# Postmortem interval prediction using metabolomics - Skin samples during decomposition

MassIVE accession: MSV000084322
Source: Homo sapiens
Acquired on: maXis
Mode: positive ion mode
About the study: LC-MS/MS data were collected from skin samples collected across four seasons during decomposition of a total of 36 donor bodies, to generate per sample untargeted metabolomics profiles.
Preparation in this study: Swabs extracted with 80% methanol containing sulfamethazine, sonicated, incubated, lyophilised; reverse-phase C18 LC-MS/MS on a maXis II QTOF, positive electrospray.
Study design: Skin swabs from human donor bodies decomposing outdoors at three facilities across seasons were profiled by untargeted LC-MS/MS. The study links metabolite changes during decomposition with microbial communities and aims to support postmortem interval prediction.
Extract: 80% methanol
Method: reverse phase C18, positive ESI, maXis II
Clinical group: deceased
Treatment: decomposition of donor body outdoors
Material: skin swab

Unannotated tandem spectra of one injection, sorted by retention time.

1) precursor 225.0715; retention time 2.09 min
peak_mz  intensity
86.0620  0.108
171.0764  0.085
172.0666  0.074
172.1004  0.097
178.1212  0.070
179.1255  0.078
181.1289  0.116
191.1507  0.068
199.1255  0.068
207.0956  0.055
210.1092  0.076
219.0560  0.125
223.0823  0.091
225.0708  1.000

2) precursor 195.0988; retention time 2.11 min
peak_mz  intensity
81.0565  0.124
108.0682  0.094
147.1106  0.081
167.1465  0.067
169.0597  0.142
177.1146  0.070
177.1711  0.134
184.1588  0.052
195.0992  1.000

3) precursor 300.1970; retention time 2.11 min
peak_mz  intensity
86.0943  0.047
89.0612  0.115
114.0946  0.075
116.0682  0.288
122.0678  0.045
133.0585  0.049
133.0836  0.146
142.1044  0.049
147.1007  0.045
157.1327  0.167
160.9949  0.048
164.1527  0.045
169.0463  0.048
177.1040  0.066
183.1526  0.054
185.1239  0.060
194.1142  0.045
219.0588  0.061
223.1747  0.057
225.0823  0.050
254.0448  0.045
257.2495  0.046
283.0908  0.068
283.1210  0.164
283.1744  1.000
284.1716  0.116
298.1381  0.101
300.1931  0.174

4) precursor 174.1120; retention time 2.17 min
peak_mz  intensity
95.0918  0.258
104.0668  0.484
109.0938  0.226
110.9742  0.295
113.0605  0.705
114.0501  0.230
118.0872  0.263
119.0832  0.322
128.0870  0.272
128.1047  0.714
132.9225  0.138
153.1268  0.240
155.1070  0.632
156.0941  0.217
156.1324  0.618
159.0949  0.198
166.0042  0.313
174.1104  1.000

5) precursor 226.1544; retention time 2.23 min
peak_mz  intensity
99.0454  0.085
113.1034  0.106
114.0689  0.333
121.0594  0.108
135.0431  0.047
149.0620  0.111
157.0446  0.103
165.1165  0.075
167.0713  0.179
178.0380  0.065
178.0629  0.158
180.1523  0.091
181.0438  0.078
181.1473  0.096
182.8051  0.062
185.1306  0.152
191.1051  0.124
196.0611  0.119
198.0104  0.054
201.9736  0.064
207.0343  0.062
208.0627  0.099
208.1437  0.427
209.0955  0.060
209.1440  0.111
211.0969  0.086
220.0200  0.064
226.1563  1.000

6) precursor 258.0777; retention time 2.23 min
peak_mz  intensity
79.0519  0.312
95.0897  0.258
99.0707  0.296
105.0384  0.430
105.0707  1.000
110.0703  0.280
126.0219  1.000
128.0166  0.280
133.0663  0.269
158.0672  0.274
181.1230  0.253
182.1206  0.285
187.1223  0.635
189.1040  0.403
193.0670  0.307
195.0347  0.237
195.0968  0.446
196.1212  0.253
196.1384  0.296
197.0851  0.430
214.1352  0.446
216.1955  0.258
222.1136  0.258
224.1268  0.420
225.1145  0.264
239.1395  0.339
240.1325  0.280
247.0437  0.285

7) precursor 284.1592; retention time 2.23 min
peak_mz  intensity
86.0947  0.058
105.0358  0.093
109.0606  0.050
110.0766  0.075
114.0642  0.433
116.0683  0.081
121.1013  0.050
125.0992  0.103
133.0924  0.049
149.0931  0.051
154.1238  0.049
161.0461  0.060
166.0750  0.069
167.0618  0.048
167.1355  0.048
174.0982  0.072
179.1028  0.048
183.1080  0.064
188.0750  0.049
201.0063  0.050
205.1952  0.065
238.1262  0.078
255.1063  0.055
265.2551  0.070
266.1260  0.052
267.2369  0.067
282.1847  0.083
284.1615  1.000

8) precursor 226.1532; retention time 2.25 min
peak_mz  intensity
101.0297  0.187
105.0283  0.317
114.0174  0.183
114.0669  0.213
125.0584  0.205
127.1138  0.190
139.0644  0.280
163.0816  0.231
163.0956  0.254
166.0556  0.183
167.0657  0.698
178.0598  0.440
179.1184  0.243
182.1502  0.187
184.1159  0.190
190.1244  0.179
191.1706  0.172
193.0914  0.190
194.0807  0.239
194.1206  0.440
197.0823  0.209
205.1364  0.351
207.0385  0.228
207.0682  0.313
208.1459  1.000
209.0727  0.317
209.1160  0.291
209.1448  0.381

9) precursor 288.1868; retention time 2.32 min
peak_mz  intensity
129.1001  0.122
132.0693  0.112
132.1019  0.189
156.1055  0.111
157.1003  0.468
157.1410  0.128
161.0897  0.111
175.1135  0.158
185.0954  0.172
187.1074  0.104
187.1404  0.136
189.0724  0.117
189.1237  0.728
190.0856  0.121
212.0705  0.107
216.1006  0.158
229.0979  0.213
241.0736  0.151
242.1060  0.104
242.1485  0.177
242.1713  0.236
243.1729  0.262
270.1261  0.184
270.1754  0.410
271.0672  0.104
271.1296  0.570
271.1818  0.221
288.1868  1.000

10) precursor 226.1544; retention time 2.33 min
peak_mz  intensity
105.0267  0.329
107.0918  0.107
111.0863  0.222
114.0639  0.244
139.1137  0.258
180.1516  0.387
181.1370  0.280
182.0748  0.231
182.1238  0.164
189.1092  0.396
198.1533  0.253
199.1997  0.058
207.0571  0.280
207.0857  0.142
207.1764  0.302
208.1446  1.000
208.8403  0.062
209.0569  0.173
209.1440  0.164
209.1882  0.276
211.0422  0.187
211.0924  0.120
221.0602  0.231

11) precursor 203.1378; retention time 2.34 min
peak_mz  intensity
89.0347  0.067
99.0783  0.094
114.1331  0.234
129.0472  0.097
129.0987  0.079
167.0942  0.066
168.0960  0.054
180.9872  0.059
186.0886  0.069
187.0995  0.104
203.1383  1.000

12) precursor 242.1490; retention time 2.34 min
peak_mz  intensity
97.0620  0.048
100.0572  0.063
107.0834  0.054
114.0354  0.048
114.0653  0.301
115.0841  0.059
123.0779  0.065
132.1062  0.228
143.0974  0.041
149.0816  0.048
163.0315  0.038
179.1140  0.039
181.0501  0.047
183.1453  0.065
189.1261  0.047
196.1020  0.036
197.0507  0.093
197.1216  0.539
198.1435  0.081
204.1189  0.068
205.1201  0.046
213.1039  0.063
217.9188  0.046
221.0373  0.038
225.1209  0.052
228.1789  0.063
239.0525  0.047
242.1461  1.000

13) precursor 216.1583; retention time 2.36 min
peak_mz  intensity
97.0647  0.087
100.0766  0.073
102.0490  0.116
102.0625  0.056
114.0750  0.044
117.0950  0.058
123.1206  0.065
145.1377  0.086
152.1093  0.068
153.1320  0.098
154.0965  0.056
155.0530  0.098
157.0328  0.065
161.0912  0.053
169.1176  0.065
170.1161  0.027
170.1492  0.698
171.1569  0.326
172.1332  0.053
180.1154  0.107
181.0897  0.102
187.0813  0.083
187.1336  0.197
197.0664  0.077
198.1529  0.129
206.1595  0.126
213.0708  0.080
216.1551  1.000

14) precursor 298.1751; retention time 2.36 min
peak_mz  intensity
110.0704  0.042
112.0806  0.050
114.0675  0.091
125.0045  0.052
130.0680  0.039
138.0420  0.040
157.0966  0.035
164.0362  0.034
167.0705  0.038
180.1494  0.048
196.1036  0.034
205.1479  0.038
223.0226  0.048
234.1567  0.036
240.1490  0.046
247.0860  0.091
250.1591  0.034
263.0858  0.035
265.0519  0.040
266.1189  0.042
266.1526  0.221
280.1617  0.242
280.2273  0.038
281.0960  0.042
281.1544  0.044
282.1740  0.038
296.1595  0.043
298.1765  1.000

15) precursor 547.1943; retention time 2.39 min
peak_mz  intensity
121.0443  0.038
167.0877  0.039
175.1121  0.036
201.1320  0.053
233.0782  0.141
234.0769  0.041
241.0750  0.031
241.1140  0.038
243.1588  0.037
253.1092  0.044
256.1675  0.040
290.0670  0.033
295.1578  0.035
297.0117  0.038
299.1120  0.038
303.1994  0.032
320.1189  0.032
328.1634  0.031
332.1978  0.033
336.9990  0.051
337.1006  1.000
338.1049  0.231
351.0467  0.032
360.2033  0.032
365.1347  0.065
461.3769  0.037
475.2283  0.033
545.2969  0.035

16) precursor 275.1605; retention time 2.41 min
peak_mz  intensity
86.0632  0.532
88.0738  0.445
130.0806  0.469
132.1015  0.603
136.0764  0.540
156.0374  0.500
158.0536  0.413
159.0772  0.603
160.1177  0.492
165.0671  0.397
166.1197  0.397
173.0837  0.643
180.1145  0.587
183.0873  0.421
184.0706  0.429
185.0967  0.389
185.1260  0.413
199.1068  0.595
201.1255  0.445
216.1364  0.747
225.1292  0.587
228.1501  0.389
230.1686  0.461
233.0679  1.000
243.0574  0.429
256.1827  0.659
257.1542  0.389
263.1222  0.508

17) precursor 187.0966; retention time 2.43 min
peak_mz  intensity
93.0366  0.063
95.0830  0.071
98.0194  0.070
99.0796  0.086
100.0856  0.046
107.0497  0.174
108.0278  0.086
123.0758  0.414
124.0913  0.098
134.0146  0.047
141.0922  0.102
144.1375  0.088
151.0669  0.175
154.0741  0.133
158.0983  0.059
159.1062  0.080
160.1000  0.105
168.1447  0.053
169.0824  0.194
169.1272  0.047
170.0927  0.256
171.0853  0.070
171.1019  0.073
177.0215  0.053
187.0938  1.000

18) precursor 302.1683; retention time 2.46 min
peak_mz  intensity
86.0792  0.078
101.0372  0.078
128.0747  0.234
129.0678  0.128
130.0851  0.082
132.0797  0.137
140.1016  0.085
147.0726  0.139
148.0436  0.092
156.1012  0.348
169.0484  0.085
172.1373  0.081
173.0787  0.127
173.1211  0.333
175.1118  0.117
225.1107  0.079
256.1596  0.116
257.1540  0.139
280.0053  0.081
284.1315  0.081
284.1718  0.076
285.1086  0.331
285.1324  0.414
286.1465  0.106
287.1299  0.108
300.1581  0.096
300.1858  0.139
302.1712  1.000

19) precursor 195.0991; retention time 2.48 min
peak_mz  intensity
91.0568  0.084
93.0717  0.068
100.0731  0.117
105.0311  0.224
120.0809  0.078
137.0467  0.106
149.1037  0.079
166.0758  0.100
173.0120  0.094
176.0686  0.067
177.1143  0.144
195.0957  1.000

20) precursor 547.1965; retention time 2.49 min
peak_mz  intensity
143.1159  0.026
172.1104  0.022
175.1021  0.020
189.0902  0.023
223.1624  0.028
228.8919  0.021
233.0310  0.022
233.0756  0.173
235.0966  0.023
262.1394  0.029
271.0999  0.023
283.1492  0.025
285.1148  0.025
286.1778  0.020
301.1254  0.021
319.0204  0.022
325.1469  0.025
337.0201  0.035
337.1040  1.000
338.1059  0.170
343.1410  0.024
348.1546  0.025
358.1310  0.020
430.2169  0.025
521.2731  0.029
544.3196  0.037
545.3130  0.021
545.3450  0.026

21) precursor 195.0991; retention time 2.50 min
peak_mz  intensity
97.9685  0.072
103.0484  0.083
120.0811  0.206
148.0732  0.234
149.0820  0.064
166.0919  0.111
169.9689  0.067
177.0886  0.082
178.0335  0.088
179.1029  0.075
195.0997  1.000

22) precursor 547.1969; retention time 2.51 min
peak_mz  intensity
143.1170  0.027
171.0775  0.027
173.0981  0.037
228.1301  0.033
233.0263  0.045
233.0788  0.268
245.0633  0.033
246.0860  0.033
247.1342  0.027
260.0932  0.029
264.1245  0.036
266.1441  0.028
271.1066  0.036
272.1807  0.039
283.0430  0.027
317.1064  0.025
336.9801  0.038
337.1023  1.000
338.1027  0.185
355.1431  0.039
365.1408  0.058
387.1457  0.033
400.2572  0.025
422.2681  0.027
440.6987  0.036
521.3177  0.026
544.2346  0.026
545.2902  0.038

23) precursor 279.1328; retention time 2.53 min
peak_mz  intensity
86.0964  0.412
87.0905  0.255
105.0714  0.165
120.0461  0.195
120.0737  0.180
123.0845  0.251
129.0646  0.221
130.0438  0.460
132.0912  0.247
147.0791  0.255
155.0663  0.183
156.0127  0.232
156.0578  0.232
165.1609  0.161
170.0387  0.281
185.1261  0.202
191.0414  0.202
193.1159  0.180
194.0987  0.217
214.0984  0.210
221.0779  0.191
232.1594  0.183
234.1393  0.213
261.1085  0.221
262.1094  0.502
263.2326  0.176
267.0587  0.183
279.1344  1.000

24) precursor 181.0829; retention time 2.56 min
peak_mz  intensity
105.0740  0.199
121.1003  0.160
139.0704  0.255
140.0835  0.118
153.0195  0.047
153.0847  0.299
157.9807  0.100
162.0454  0.155
163.0620  0.102
163.1188  0.176
165.0614  0.037
181.0819  1.000

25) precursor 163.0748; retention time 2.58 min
peak_mz  intensity
105.0319  0.257
110.9578  0.139
113.9671  0.104
131.0504  0.095
163.0719  1.000

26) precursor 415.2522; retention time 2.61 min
peak_mz  intensity
114.0570  0.750
116.0699  0.777
158.0874  0.460
163.0793  0.446
171.1449  0.419
175.0016  0.460
177.1111  0.453
188.0309  0.426
199.0454  0.399
203.0622  0.419
204.0378  0.547
211.0880  0.493
213.1593  0.460
223.1114  0.493
233.0766  1.000
241.1574  0.845
242.0433  0.406
242.1668  0.412
245.1530  0.527
249.1432  0.433
250.1210  0.493
271.1330  0.656
273.0970  0.446
282.1842  0.635
313.1008  0.439
323.1443  0.460
413.2318  0.690
413.3140  0.412

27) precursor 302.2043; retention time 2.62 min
peak_mz  intensity
86.1053  0.109
95.0558  0.114
96.0792  0.130
97.0732  0.152
128.0696  0.364
132.1046  0.236
133.0485  0.112
143.1008  0.150
143.1218  0.382
160.9588  0.143
165.0940  0.153
171.1129  1.000
173.1217  0.115
189.1210  0.189
190.0351  0.120
209.1555  0.112
220.1511  0.115
221.0765  0.135
238.1163  0.138
238.1554  0.138
238.1826  0.160
256.1882  0.328
267.1969  0.114
273.1025  0.124
285.1784  0.211
300.1477  0.115
300.1910  0.181
302.2022  0.695

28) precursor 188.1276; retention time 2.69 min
peak_mz  intensity
118.0856  1.000
119.0737  0.032
142.1222  0.340
143.0940  0.028
143.1091  0.033
148.9691  0.029
152.9678  0.021
160.0494  0.021
160.0770  0.086
169.1064  0.028
170.0808  0.033
170.1160  0.221
171.1219  0.063
173.1171  0.028
188.1249  0.744

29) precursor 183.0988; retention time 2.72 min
peak_mz  intensity
95.0526  0.030
106.9358  0.031
123.0751  0.060
125.0604  0.036
125.0942  0.035
131.9698  0.033
136.0664  0.045
137.0440  0.028
137.0693  0.029
148.9750  0.019
155.0470  0.037
156.1366  0.031
159.9422  0.025
159.9707  0.076
160.0541  0.040
161.9700  0.029
165.0572  0.036
165.0845  0.043
166.1364  0.024
167.1127  0.023
181.0868  0.006
183.0960  1.000

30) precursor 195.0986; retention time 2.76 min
peak_mz  intensity
99.0336  0.602
101.0600  0.592
105.0239  1.000
105.0723  0.340
127.0759  0.748
149.0752  0.476
149.0990  0.388
157.0991  0.456
171.1080  0.388
177.0961  0.466
178.1283  0.476
189.0890  0.447
192.0749  0.515

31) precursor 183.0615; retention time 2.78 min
peak_mz  intensity
95.0896  0.096
120.0862  0.103
139.0739  0.086
141.9601  0.082
159.9687  0.066
179.0065  0.024
183.0610  1.000

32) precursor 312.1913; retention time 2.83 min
peak_mz  intensity
115.0762  0.145
149.0534  0.277
162.0707  0.147
169.0717  0.170
182.0495  0.208
195.0966  0.231
207.0327  0.150
211.1236  0.152
217.1538  0.236
224.0686  0.180
233.1117  0.147
238.1445  0.193
245.1208  0.244
251.1323  0.175
252.0282  0.201
252.1530  0.175
253.1711  0.147
263.1071  0.173
263.1533  0.175
279.1083  0.180
280.1654  0.551
282.1687  0.160
294.1546  0.185
295.1751  0.249
296.1440  0.355
310.1385  0.201
310.1689  0.183
312.1926  1.000

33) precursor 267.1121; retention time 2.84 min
peak_mz  intensity
105.0346  0.022
114.0687  0.022
158.0773  0.020
161.0987  0.025
187.0734  0.055
189.0847  0.026
204.0787  0.034
219.1053  0.041
231.0976  0.022
237.1116  0.030
249.1101  1.000
250.1149  0.170
250.1597  0.039
265.1550  0.024
267.1090  0.198

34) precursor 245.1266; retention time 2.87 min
peak_mz  intensity
95.0784  0.074
97.0971  0.069
101.0460  0.056
104.9854  0.055
120.0828  0.110
121.1072  0.040
123.0417  0.072
150.1022  0.076
154.0699  0.040
163.1010  0.035
172.1113  0.077
183.1339  0.045
187.1396  0.045
191.0918  0.044
193.0975  0.068
199.1025  0.061
209.1048  0.044
209.1256  0.039
211.1340  0.211
217.1352  0.060
221.0940  0.062
223.0785  0.060
226.1640  0.073
227.1490  0.065
229.1040  0.050
229.1371  0.040
235.1733  0.065
245.1287  1.000

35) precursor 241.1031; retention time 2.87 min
peak_mz  intensity
91.0377  0.181
93.0736  0.229
125.0998  0.210
151.0486  0.192
161.0663  0.251
162.0938  0.207
163.0626  0.377
163.1012  0.151
164.0554  0.199
164.0852  0.292
177.0684  0.229
179.1065  0.229
192.0124  0.162
194.1164  0.310
206.1503  0.273
208.1426  0.476
209.1522  0.181
215.0227  0.288
218.0755  0.188
222.1602  0.897
223.1618  0.199
224.1773  0.185
225.1270  0.244
226.1283  0.281
226.1827  0.196
239.0793  0.236
239.1628  0.240
241.1003  1.000

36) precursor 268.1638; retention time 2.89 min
peak_mz  intensity
99.0445  0.107
111.0857  0.037
114.0651  0.279
117.0931  0.037
119.0742  0.041
130.0894  0.048
132.0786  0.120
133.0679  0.055
135.0974  0.037
139.1120  0.067
155.1046  0.049
159.0615  0.057
167.1056  0.074
173.0661  0.049
183.0555  0.043
183.1098  0.052
187.0774  0.068
217.0728  0.039
219.0751  0.050
237.0929  0.044
245.0448  0.039
249.1105  1.000
250.1056  0.116
250.1447  0.243
251.1242  0.039
251.1887  0.084
252.1781  0.060
268.1638  0.938

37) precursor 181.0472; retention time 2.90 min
peak_mz  intensity
113.0505  0.677
115.0402  0.952
116.0650  0.613
137.9837  0.903
141.9122  0.629
148.0335  0.968
153.0812  1.000
155.1056  0.645
162.1218  0.790
163.0656  0.710
165.0901  0.935

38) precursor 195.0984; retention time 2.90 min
peak_mz  intensity
105.0524  0.138
107.0498  0.226
123.1200  0.160
135.1199  0.136
149.0872  0.149
176.1427  0.160
177.0952  0.231
179.0011  0.096
179.0672  0.141
195.0993  1.000

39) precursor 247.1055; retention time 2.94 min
peak_mz  intensity
89.0518  0.085
113.0288  0.082
113.0617  0.091
130.0436  0.208
130.0664  1.000
131.0540  0.077
131.0714  0.106
133.0521  0.092
137.0521  0.112
143.0582  0.097
155.0987  0.091
167.1057  0.151
168.1595  0.094
168.9838  0.074
172.0763  0.425
173.0879  0.099
174.9942  0.076
178.0840  0.092
186.1757  0.120
187.1530  0.074
193.0787  0.069
195.0969  0.079
203.1245  0.089
213.0963  0.100
215.0140  0.077
219.0902  0.079
233.1002  0.071
245.1178  0.083

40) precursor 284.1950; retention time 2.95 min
peak_mz  intensity
81.0229  0.127
93.0662  0.129
114.0652  0.225
117.9056  0.200
121.0519  0.121
121.0891  0.131
130.0718  0.198
170.0520  0.139
185.1005  0.166
189.1257  0.209
191.1617  0.205
195.0858  0.115
195.1708  0.159
197.1225  0.205
208.1454  0.160
238.1802  0.162
240.0964  0.162
243.0553  0.127
247.1609  0.117
249.0879  0.135
252.1667  0.431
259.0601  0.119
265.0284  0.147
265.1234  0.192
265.2531  0.129
282.1762  0.196
282.2114  0.131
284.1946  1.000

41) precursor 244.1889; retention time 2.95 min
peak_mz  intensity
99.0419  0.166
102.0799  0.221
105.0340  0.323
125.0926  0.190
127.0718  0.139
130.0894  1.000
136.9410  0.130
143.0807  0.199
149.0858  0.142
149.1335  0.133
157.1232  0.245
173.0601  0.230
179.1069  0.169
184.0965  0.151
190.1491  0.196
197.0120  0.184
197.1149  0.145
198.0604  0.169
199.0425  0.154
207.0996  0.139
209.1105  0.142
210.1208  0.157
215.1401  0.187
217.0860  0.163
217.1212  0.166
225.1270  0.193
225.1458  0.151
227.1204  0.148

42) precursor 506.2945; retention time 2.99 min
peak_mz  intensity
166.0828  0.276
167.0851  0.080
171.1140  0.092
181.0402  0.068
185.1646  0.166
213.1616  0.339
214.1592  0.089
238.1204  0.066
242.1421  0.151
245.1196  0.081
261.1027  0.106
267.1523  0.714
268.1573  0.080
270.1631  0.182
275.0735  0.087
277.1154  0.070
285.1217  0.094
294.1464  0.117
320.1623  0.079
337.1039  0.122
341.1431  0.067
341.2128  0.366
342.2057  0.088
489.3015  0.069
490.2180  0.066
504.2256  0.076
504.2797  0.066
506.2992  1.000

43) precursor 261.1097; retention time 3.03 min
peak_mz  intensity
97.1083  0.029
106.0738  0.043
129.0917  0.043
145.0503  0.031
161.0771  0.038
163.1473  0.041
175.1141  0.046
182.0932  0.035
183.1416  0.062
184.1275  0.037
189.1102  0.038
197.1046  0.042
212.1183  0.032
214.1582  0.038
215.1418  0.099
221.0665  0.046
222.0202  0.032
224.1247  0.042
225.1443  0.034
227.1303  0.115
237.0100  0.034
242.1213  0.037
243.1299  0.059
244.1619  0.029
245.0522  0.034
245.1150  0.052
256.0541  0.038
261.1078  1.000

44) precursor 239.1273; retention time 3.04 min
peak_mz  intensity
105.0372  0.368
117.0725  0.095
117.0935  0.124
129.0743  0.081
133.0285  0.093
151.0445  0.098
151.0656  0.131
155.0881  0.096
159.8762  0.120
162.1241  0.119
163.0756  1.000
164.0860  0.176
169.0744  0.079
175.1143  0.091
179.1398  0.089
185.1030  0.096
187.0794  0.096
189.1508  0.095
192.1144  0.079
193.0774  0.083
199.0584  0.098
203.0676  0.091
208.1405  0.327
220.1889  0.084
221.1622  0.091
222.0979  0.167
222.1374  0.117
223.1278  0.089

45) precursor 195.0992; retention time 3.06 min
peak_mz  intensity
95.0878  0.042
96.0391  0.021
121.0813  0.053
123.0755  0.038
131.0867  0.017
149.0809  0.051
166.1116  0.035
169.1179  0.045
169.1361  0.043
176.0727  0.032
177.0793  0.061
177.1709  0.071
178.1180  0.017
192.1348  0.042
193.0683  0.043
195.0983  1.000

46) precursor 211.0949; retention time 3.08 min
peak_mz  intensity
90.0506  0.009
105.0327  0.031
106.0335  0.007
111.0862  0.007
112.0859  0.009
113.0584  0.010
123.0742  0.009
146.1027  0.008
149.0120  0.007
149.0571  0.203
150.0658  0.011
151.0806  0.011
156.0145  0.008
162.0619  0.009
164.1439  0.005
165.1530  0.011
167.0061  0.009
167.0985  0.007
168.0417  0.005
174.0452  0.008
189.0461  0.005
193.0768  0.006
193.1039  0.007
194.1244  0.005
211.0931  1.000

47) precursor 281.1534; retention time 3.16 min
peak_mz  intensity
87.0499  0.062
107.0498  1.000
108.0479  0.074
109.1035  0.137
120.0499  0.067
120.0823  0.138
121.0816  0.070
133.0636  0.225
133.0848  0.067
145.0666  0.070
147.0851  0.279
157.0607  0.061
161.0953  0.325
187.1116  0.683
188.1182  0.070
197.0143  0.072
205.1430  0.061
206.1550  0.090
231.1118  0.064
232.1213  0.064
234.1615  0.066
247.2397  0.092
250.1557  0.107
262.1764  0.081
264.1712  0.128
265.1371  0.064
279.2011  0.129
281.1496  0.818

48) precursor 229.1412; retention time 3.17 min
peak_mz  intensity
84.0730  0.018
105.0319  0.029
109.1000  0.036
116.0661  0.016
120.0920  0.020
127.0955  0.027
128.1042  0.023
149.0593  0.022
155.0992  0.025
163.0726  0.025
166.1167  0.032
170.0984  0.016
173.1183  0.050
184.0738  0.023
184.1190  0.030
186.1225  0.018
191.1101  0.024
203.1134  0.022
210.1102  0.016
211.0946  0.026
211.1417  0.021
211.1773  0.030
212.1291  0.025
212.2045  0.019
213.1145  0.025
213.1484  0.020
217.1748  0.013
229.1403  1.000

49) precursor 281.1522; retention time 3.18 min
peak_mz  intensity
95.0519  0.189
99.0253  0.242
99.0793  0.165
107.0489  0.501
111.0385  0.198
112.0884  0.168
129.0321  0.180
130.0508  0.162
131.0768  0.162
133.0620  0.434
135.0750  0.165
139.1141  0.209
147.0869  0.207
148.1228  0.165
155.0974  0.180
175.0959  0.227
187.1113  0.549
188.1141  0.192
207.1391  0.212
225.0879  0.165
247.2474  0.310
262.1091  0.174
263.2381  0.159
264.1761  0.186
265.1397  0.316
268.1003  0.201
279.2090  0.310
281.1499  1.000

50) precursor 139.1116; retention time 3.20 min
peak_mz  intensity
92.0295  0.175
139.1139  1.000

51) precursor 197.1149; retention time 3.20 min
peak_mz  intensity
109.0599  0.097
124.0422  0.092
143.0273  0.142
149.9903  0.122
150.0015  0.122
150.1243  0.140
152.0961  0.101
160.9716  0.101
160.9959  0.171
161.1026  0.142
168.1062  0.106
175.0054  0.128
179.0632  0.101
179.0945  0.077
179.1295  0.203
180.0299  0.092
180.1069  0.110
192.9957  0.108
197.1118  1.000
